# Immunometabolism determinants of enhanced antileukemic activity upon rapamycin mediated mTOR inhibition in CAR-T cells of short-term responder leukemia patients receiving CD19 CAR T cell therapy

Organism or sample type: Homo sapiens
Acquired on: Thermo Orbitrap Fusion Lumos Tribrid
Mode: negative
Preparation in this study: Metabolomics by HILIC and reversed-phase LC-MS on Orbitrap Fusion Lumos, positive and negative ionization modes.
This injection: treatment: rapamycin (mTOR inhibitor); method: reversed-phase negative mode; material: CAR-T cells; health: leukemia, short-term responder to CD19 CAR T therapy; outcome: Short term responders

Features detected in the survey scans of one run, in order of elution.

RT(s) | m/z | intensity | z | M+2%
3 | 627.7236 | 4.4e5 | - | -
3 | 629.7227 | 4.3e5 | - | -
3 | 846.5801 | 3.9e5 | 1 | 47
3 | 625.6428 | 1.5e5 | - | -
3 | 218.8685 | 1.5e5 | - | -
3 | 626.6476 | 1.4e5 | - | -
3 | 639.6576 | 1.3e5 | 1 | 57
3 | 844.5845 | 1.2e5 | 1 | -
3 | 456.7925 | 1.2e5 | - | -
3 | 396.7886 | 1.2e5 | - | -
3 | 424.7840 | 1.1e5 | 1 | -
3 | 241.9109 | 1.0e5 | - | -
3 | 832.5463 | 9.9e4 | - | -
3 | 539.7329 | 9.1e4 | - | -
3 | 697.6560 | 8.6e4 | - | -
3 | 250.8585 | 8.3e4 | - | -
3 | 850.5787 | 8.0e4 | - | -
3 | 696.6593 | 7.7e4 | - | -
3 | 634.7157 | 7.5e4 | - | -
4 | 558.7159 | 5.5e5 | 1 | 25
4 | 145.9418 | 5.1e5 | 1 | 60
4 | 698.6544 | 5.1e5 | - | -
4 | 772.5795 | 4.9e5 | 1 | 24
4 | 586.6912 | 4.6e5 | 1 | 29
4 | 292.8691 | 4.6e5 | - | -
4 | 699.6525 | 4.0e5 | - | -
4 | 188.9131 | 3.5e5 | - | -
4 | 768.6372 | 3.4e5 | 1 | 31
4 | 280.8688 | 3.2e5 | - | -
4 | 187.9420 | 3.1e5 | - | -
4 | 671.6491 | 3.1e5 | - | -
4 | 732.6222 | 2.6e5 | 1 | 36
4 | 567.7270 | 2.5e5 | - | -
4 | 103.9202 | 2.5e5 | - | -
4 | 667.6533 | 2.5e5 | 1 | 59
4 | 194.9052 | 2.5e5 | - | -
4 | 704.6470 | 2.5e5 | 1 | 25
4 | 670.6580 | 2.4e5 | - | -
4 | 338.8402 | 2.4e5 | - | -
4 | 918.5102 | 2.4e5 | 1 | 40
4 | 196.8944 | 2.4e5 | - | -
4 | 264.8739 | 2.0e5 | - | -
4 | 479.7971 | 1.9e5 | - | -
4 | 550.7280 | 1.9e5 | - | -
4 | 406.8106 | 1.9e5 | 1 | -
4 | 439.8080 | 1.9e5 | 1 | 35
4 | 484.7710 | 1.8e5 | - | -
4 | 307.8668 | 1.8e5 | - | -
4 | 100.9535 | 1.8e5 | - | -
4 | 339.8586 | 1.7e5 | - | -
4 | 770.5839 | 1.7e5 | 1 | -
4 | 232.9027 | 1.7e5 | - | -
4 | 817.5781 | 1.6e5 | 1 | 56
4 | 376.8511 | 1.6e5 | - | -
4 | 621.7106 | 1.5e5 | - | -
4 | 485.7693 | 1.4e5 | - | -
4 | 385.8447 | 1.4e5 | - | -
4 | 478.7988 | 1.4e5 | - | -
4 | 333.8671 | 1.3e5 | - | -
4 | 584.6956 | 1.1e5 | - | -
4 | 412.7851 | 1.1e5 | - | -
4 | 502.7608 | 1.1e5 | - | -
4 | 260.8629 | 1.0e5 | - | -
4 | 332.8685 | 1.0e5 | - | -
4 | 150.9157 | 1.0e5 | - | -
4 | 294.8694 | 1.0e5 | - | -
4 | 916.5138 | 1.0e5 | 1 | -
4 | 212.9159 | 9.8e4 | - | -
4 | 312.8598 | 9.8e4 | - | -
4 | 201.9324 | 9.3e4 | - | -
4 | 237.8977 | 9.0e4 | - | -
4 | 101.9519 | 9.0e4 | - | -
4 | 767.6406 | 8.8e4 | - | -
4 | 103.9492 | 8.7e4 | - | -
4 | 364.7986 | 8.6e4 | - | -
4 | 348.8951 | 8.5e4 | - | -
4 | 585.6945 | 8.2e4 | - | -
4 | 730.6269 | 8.0e4 | - | -
4 | 820.5831 | 8.0e4 | - | -
4 | 612.7483 | 7.7e4 | - | -
5 | 105.9359 | 2.1e5 | - | -
5 | 551.7264 | 1.9e5 | - | -
5 | 384.8459 | 1.6e5 | - | -
5 | 562.7267 | 1.4e5 | 1 | 48
5 | 160.9180 | 1.1e5 | - | -
5 | 840.5665 | 8.1e4 | - | -
5 | 404.8465 | 6.7e5 | - | -
5 | 349.8670 | 4.2e5 | 1 | -
5 | 416.7970 | 3.1e5 | 1 | -
5 | 620.7119 | 2.1e5 | - | -
5 | 466.8167 | 2.1e5 | - | -
5 | 106.9437 | 2.1e5 | - | -
5 | 475.7801 | 1.7e5 | - | -
5 | 353.8491 | 1.2e5 | - | -
5 | 398.7601 | 1.1e5 | - | -
5 | 978.4766 | 1.1e5 | - | -
5 | 766.6415 | 1.1e5 | - | -
5 | 708.6567 | 1.0e5 | - | -
5 | 312.8410 | 8.4e4 | - | -
5 | 403.8498 | 8.4e4 | - | -
6 | 328.8277 | 4.1e5 | 1 | -
6 | 472.7607 | 4.0e5 | 1 | 42
6 | 344.8665 | 3.6e5 | - | -
6 | 474.7811 | 2.5e5 | - | -
6 | 320.8865 | 2.2e5 | - | -
6 | 544.6906 | 2.1e5 | 1 | 42
6 | 298.8352 | 1.7e5 | - | -
6 | 618.7646 | 1.4e5 | - | -
6 | 654.6785 | 1.4e5 | 1 | 35
6 | 304.9091 | 1.0e5 | - | -
6 | 143.9391 | 9.0e4 | - | -
6 | 402.8512 | 8.4e4 | - | -
6 | 470.7651 | 7.9e4 | - | -
6 | 690.6204 | 7.9e4 | - | -
6 | 690.6945 | 7.6e4 | - | -
7 | 187.9290 | 1.8e5 | - | -
7 | 333.8590 | 9.8e4 | - | -
7 | 258.9158 | 5.5e5 | - | -
7 | 324.8349 | 1.6e5 | - | -
7 | 102.9336 | 1.3e5 | - | -
8 | 325.8334 | 1.5e5 | - | -
8 | 406.8472 | 1.3e5 | - | -
8 | 405.8488 | 7.7e4 | - | -
9 | 597.7218 | 1.6e5 | - | -
9 | 362.7839 | 1.2e5 | - | -
9 | 654.6450 | 9.5e4 | 1 | 48
9 | 599.7173 | 6.6e5 | 1 | -
9 | 327.8315 | 1.3e5 | - | -
10 | 598.7203 | 1.1e5 | - | -
11 | 182.8967 | 3.3e5 | - | -
11 | 466.7945 | 2.7e5 | - | -
11 | 601.7179 | 2.1e5 | 1 | -
11 | 494.7899 | 2.1e5 | - | -
11 | 667.7048 | 2.0e5 | - | -
11 | 138.9069 | 1.8e5 | - | -
11 | 472.8338 | 1.7e5 | - | -
11 | 656.7152 | 1.5e5 | 1 | -
11 | 582.7146 | 1.1e5 | - | -
11 | 436.7844 | 9.5e4 | - | -
11 | 531.7634 | 7.6e4 | - | -
12 | 136.9098 | 5.1e5 | - | -
12 | 192.9287 | 4.7e5 | - | -
12 | 146.9236 | 4.0e5 | - | -
12 | 451.7913 | 2.3e5 | - | -
12 | 420.7896 | 1.7e5 | - | -
12 | 148.9188 | 1.6e5 | - | -
12 | 452.7902 | 1.5e5 | - | -
12 | 207.9188 | 1.5e5 | - | -
12 | 519.7783 | 1.0e5 | - | -
12 | 566.7205 | 8.1e4 | - | -
13 | 194.9243 | 2.0e5 | - | -
14 | 455.7871 | 3.3e5 | - | -
14 | 263.8660 | 1.5e5 | - | -
14 | 443.7579 | 1.3e5 | - | -
14 | 457.7631 | 8.3e4 | - | -
14 | 170.8709 | 1.4e5 | - | -
14 | 570.7140 | 1.2e5 | 1 | -
14 | 716.6445 | 9.8e4 | 1 | 39
14 | 669.7054 | 8.0e4 | - | -
15 | 521.7736 | 4.7e5 | 1 | -
15 | 305.8609 | 4.3e5 | - | -
15 | 457.7834 | 1.2e5 | - | -
15 | 126.8810 | 1.0e5 | - | -
15 | 461.7943 | 9.1e4 | - | -
15 | 603.7145 | 8.5e4 | - | -
15 | 537.7169 | 8.4e4 | - | -
16 | 297.8273 | 2.5e5 | - | -
16 | 246.8638 | 1.3e5 | - | -
16 | 172.8679 | 1.1e5 | - | -
16 | 611.7177 | 9.6e4 | - | -
16 | 326.9034 | 8.7e4 | - | -
16 | 358.8410 | 8.5e4 | - | -
17 | 132.8679 | 6.4e5 | - | -
17 | 134.8654 | 5.8e5 | - | -
17 | 136.8629 | 1.8e5 | - | -
18 | 375.8433 | 4.3e5 | - | -
18 | 644.7150 | 1.3e5 | - | -
18 | 190.8886 | 1.2e5 | - | -
18 | 357.8384 | 9.6e4 | - | -
18 | 496.7887 | 2.0e5 | - | -
19 | 144.9919 | 8.7e4 | - | -
19 | 385.8332 | 1.8e5 | - | -
20 | 290.8538 | 4.6e5 | - | -
20 | 566.7714 | 1.4e5 | - | -
20 | 523.7742 | 1.2e5 | - | -
20 | 294.8307 | 1.2e5 | - | -
21 | 511.7920 | 1.2e5 | 1 | -
21 | 443.8310 | 7.6e4 | - | -
22 | 306.8593 | 1.9e5 | - | -
22 | 499.7860 | 1.5e5 | - | -
22 | 615.7118 | 1.4e5 | - | -
22 | 257.8565 | 1.0e5 | - | -
22 | 497.7878 | 1.0e5 | - | -
22 | 299.8252 | 7.6e4 | - | -
23 | 469.7810 | 4.8e5 | - | -
23 | 274.8587 | 1.4e5 | - | -
23 | 229.8743 | 1.3e5 | - | -
23 | 160.8928 | 9.8e4 | - | -
23 | 467.7861 | 9.3e4 | - | -
23 | 395.7807 | 8.8e4 | - | -
23 | 465.7872 | 8.5e4 | - | -
23 | 441.7865 | 8.3e4 | - | -
23 | 492.7709 | 9.0e4 | - | -
23 | 187.8889 | 7.8e4 | - | -
25 | 407.7814 | 3.3e5 | - | -
25 | 434.1430 | 1.2e5 | - | -
25 | 188.8878 | 8.2e4 | - | -
26 | 660.7094 | 1.4e5 | - | -
26 | 308.8573 | 1.2e5 | - | -
26 | 348.8596 | 1.7e5 | - | -
26 | 162.8935 | 1.4e5 | - | -
26 | 316.7787 | 7.9e4 | - | -
27 | 275.8796 | 9.2e4 | - | -
28 | 424.1144 | 1.1e5 | - | -
28 | 475.7686 | 9.6e4 | - | -
28 | 235.9402 | 9.3e4 | - | -
28 | 215.8684 | 6.4e5 | - | -
28 | 135.9020 | 4.2e5 | - | -
28 | 197.9024 | 4.2e5 | - | -
28 | 217.8655 | 3.7e5 | - | -
28 | 199.8991 | 1.6e5 | - | -
28 | 143.9356 | 1.5e5 | - | -
28 | 137.8991 | 1.3e5 | - | -
28 | 223.9020 | 1.2e5 | - | -
28 | 159.8939 | 1.1e5 | - | -
28 | 127.8702 | 9.1e4 | - | -
28 | 156.8949 | 8.7e4 | - | -
28 | 157.8631 | 8.4e4 | - | -
28 | 247.9624 | 7.7e4 | - | -
30 | 237.9302 | 2.1e5 | - | -
30 | 163.9414 | 1.4e5 | - | -
30 | 252.9162 | 1.0e5 | - | -
31 | 118.9268 | 2.6e5 | - | -
31 | 257.9135 | 2.6e5 | - | -
31 | 179.9363 | 1.8e5 | - | -
31 | 125.8732 | 1.4e5 | - | -
32 | 500.7843 | 3.4e5 | - | -
32 | 235.9149 | 9.0e4 | - | -
33 | 205.9358 | 2.3e5 | - | -
34 | 209.9268 | 3.0e5 | - | -
34 | 353.8558 | 2.1e5 | - | -
34 | 311.8519 | 2.0e5 | - | -
34 | 170.9415 | 1.5e5 | - | -
34 | 235.9119 | 1.0e5 | - | -
35 | 350.8584 | 3.2e5 | - | -
35 | 118.9268 | 2.7e5 | - | -
35 | 174.9263 | 1.2e5 | - | -
35 | 241.8920 | 9.5e4 | - | -
35 | 174.8639 | 1.0e5 | - | -
35 | 116.9343 | 8.4e4 | - | -
35 | 116.9322 | 8.0e4 | - | -
37 | 285.9084 | 4.7e5 | - | -
37 | 118.9268 | 2.8e5 | - | -
38 | 278.8531 | 1.3e5 | - | -
38 | 502.7802 | 1.2e5 | 1 | -
38 | 147.9469 | 8.4e4 | - | -
38 | 236.9287 | 5.8e5 | - | -
38 | 101.9412 | 3.9e5 | - | -
38 | 262.8512 | 1.9e5 | - | -
38 | 130.9365 | 1.1e5 | - | -
38 | 102.9336 | 9.9e4 | - | -
38 | 172.9372 | 9.7e4 | - | -
39 | 309.8566 | 5.3e5 | 1 | -
40 | 208.9345 | 9.5e4 | - | -
43 | 259.8559 | 1.7e5 | - | -
43 | 216.8536 | 2.7e5 | - | -
43 | 342.8249 | 1.8e5 | - | -
43 | 173.8713 | 9.8e4 | - | -
45 | 251.8222 | 9.3e4 | - | -
45 | 218.8535 | 1.1e5 | - | -
45 | 199.9363 | 7.6e4 | - | -
46 | 118.9268 | 2.9e5 | - | -
46 | 311.8335 | 1.6e5 | - | -
46 | 324.8588 | 1.3e5 | - | -
46 | 537.7684 | 1.0e5 | - | -
46 | 200.9332 | 8.9e4 | - | -
47 | 356.8305 | 3.2e5 | 1 | -
48 | 287.7758 | 8.9e4 | 1 | -
48 | 568.7713 | 8.2e4 | - | -
48 | 418.8460 | 7.6e4 | - | -
48 | 376.7833 | 7.6e4 | - | -
49 | 163.8974 | 1.9e5 | - | -
49 | 205.8397 | 1.8e5 | - | -
49 | 378.7784 | 4.3e5 | 1 | -
49 | 315.8639 | 2.1e5 | - | -
49 | 119.9075 | 1.7e5 | - | -
49 | 207.8368 | 1.7e5 | - | -
49 | 446.7661 | 1.6e5 | - | -
49 | 424.8182 | 1.4e5 | - | -
49 | 196.9411 | 1.2e5 | - | -
49 | 197.9402 | 1.1e5 | - | -
49 | 224.8613 | 1.1e5 | - | -
49 | 102.9336 | 1.0e5 | - | -
50 | 377.8439 | 1.2e5 | - | -
51 | 118.9327 | 9.5e4 | - | -
51 | 114.9517 | 7.6e4 | - | -
52 | 114.9342 | 4.6e5 | - | -
53 | 583.7615 | 7.6e4 | 1 | -
54 | 134.8947 | 2.4e5 | - | -
54 | 375.8312 | 1.8e5 | 1 | 18
54 | 347.8364 | 1.6e5 | 1 | 16
54 | 353.8834 | 1.6e5 | 1 | -
54 | 273.9107 | 1.4e5 | - | -
54 | 349.9065 | 9.6e4 | - | -
54 | 101.9338 | 9.2e4 | - | -
54 | 298.8839 | 7.6e4 | - | -
54 | 230.9090 | 6.7e5 | 1 | 12
54 | 466.8339 | 5.8e5 | 1 | 15
54 | 304.9090 | 5.4e5 | 1 | 67
54 | 389.8864 | 5.1e5 | 1 | 29
54 | 132.9235 | 4.9e5 | - | -
54 | 421.8378 | 1.7e5 | 1 | 101
54 | 308.9053 | 1.7e5 | 1 | 25
54 | 312.9169 | 1.4e5 | 1 | 22
54 | 184.9034 | 1.3e5 | 1 | -
54 | 265.8772 | 1.2e5 | - | -
54 | 418.8903 | 1.2e5 | 1 | 93
54 | 503.8668 | 1.1e5 | 1 | 55
54 | 102.9887 | 1.0e5 | - | -
54 | 321.9116 | 9.6e4 | - | -
54 | 136.8917 | 8.9e4 | - | -
54 | 580.8141 | 8.7e4 | 1 | 34
54 | 535.8198 | 7.8e4 | 1 | 100
54 | 429.8441 | 7.7e4 | - | -
54 | 425.8333 | 7.4e4 | - | -
54 | 492.7585 | 7.4e4 | - | -
55 | 288.9365 | 5.8e5 | 1 | -
55 | 386.9392 | 2.7e5 | - | -
55 | 148.9498 | 2.7e5 | 1 | 41
55 | 402.9168 | 1.6e5 | 1 | 29
55 | 405.8641 | 1.5e5 | 1 | -
55 | 131.9844 | 1.4e5 | - | -
55 | 246.9596 | 1.3e5 | - | -
55 | 146.9612 | 1.3e5 | - | -
55 | 387.9404 | 1.3e5 | - | -
55 | 262.9300 | 1.2e5 | 1 | 60
55 | 388.9373 | 1.1e5 | 1 | -
55 | 482.8114 | 1.1e5 | - | -
55 | 322.9414 | 8.3e4 | 1 | 37
55 | 464.8385 | 8.0e4 | - | -
56 | 246.8864 | 1.4e5 | - | -
56 | 290.9484 | 8.2e4 | - | -
56 | 102.9336 | 7.6e4 | - | -
56 | 178.9778 | 2.2e5 | - | -
56 | 457.8741 | 1.9e5 | 1 | 31
56 | 534.8212 | 1.6e5 | - | -
56 | 345.8909 | 8.6e4 | - | -
57 | 420.8413 | 6.2e5 | - | -
57 | 343.8935 | 5.8e5 | - | -
57 | 329.8385 | 3.2e5 | - | -
57 | 206.9727 | 3.0e5 | - | -
57 | 408.9340 | 2.9e5 | - | -
57 | 340.9463 | 1.8e5 | 1 | -
57 | 602.8093 | 1.5e5 | 1 | -
57 | 298.8964 | 1.3e5 | - | -
57 | 356.9239 | 1.2e5 | - | -
57 | 485.8815 | 1.2e5 | - | -
57 | 525.8610 | 1.1e5 | - | -
57 | 489.8258 | 8.7e4 | - | -
57 | 353.8959 | 7.9e4 | - | -
57 | 410.8123 | 7.8e4 | - | -
57 | 488.8285 | 5.0e5 | - | -
57 | 303.9135 | 4.4e5 | - | -
57 | 411.8812 | 4.2e5 | - | -
57 | 556.8158 | 3.5e5 | - | -
57 | 242.9435 | 3.4e5 | - | -
57 | 479.8683 | 2.4e5 | - | -
57 | 397.8259 | 2.4e5 | - | -
57 | 258.9158 | 2.4e5 | - | -
57 | 260.9163 | 1.5e5 | - | -
57 | 132.8678 | 1.2e5 | - | -
57 | 256.8463 | 1.2e5 | - | -
57 | 299.9192 | 9.2e4 | - | -
58 | 396.8914 | 6.8e5 | - | -
58 | 184.9160 | 5.5e5 | - | -
58 | 326.9035 | 4.5e5 | - | -
58 | 514.8925 | 4.1e5 | - | -
58 | 378.9177 | 4.0e5 | - | -
58 | 624.8038 | 3.7e5 | - | -
58 | 446.9046 | 3.6e5 | - | -
58 | 328.9039 | 3.6e5 | - | -
58 | 334.9113 | 2.6e5 | - | -
58 | 310.9311 | 2.5e5 | - | -
58 | 297.9007 | 1.8e5 | - | -
58 | 252.9033 | 1.6e5 | - | -
58 | 500.9150 | 1.4e5 | - | -
58 | 102.9568 | 1.3e5 | - | -
59 | 410.8608 | 6.6e5 | - | -
59 | 478.8480 | 6.0e5 | - | -
59 | 501.8630 | 5.3e5 | - | -
59 | 200.9653 | 5.3e5 | - | -
59 | 702.8784 | 5.1e5 | - | -
59 | 274.8852 | 4.4e5 | - | -
59 | 462.8787 | 4.1e5 | - | -
59 | 650.8676 | 4.1e5 | - | -
59 | 598.8539 | 4.0e5 | - | -
59 | 582.8799 | 4.0e5 | - | -
59 | 433.8755 | 3.9e5 | - | -
59 | 718.8549 | 3.8e5 | - | -
59 | 666.8414 | 3.7e5 | - | -
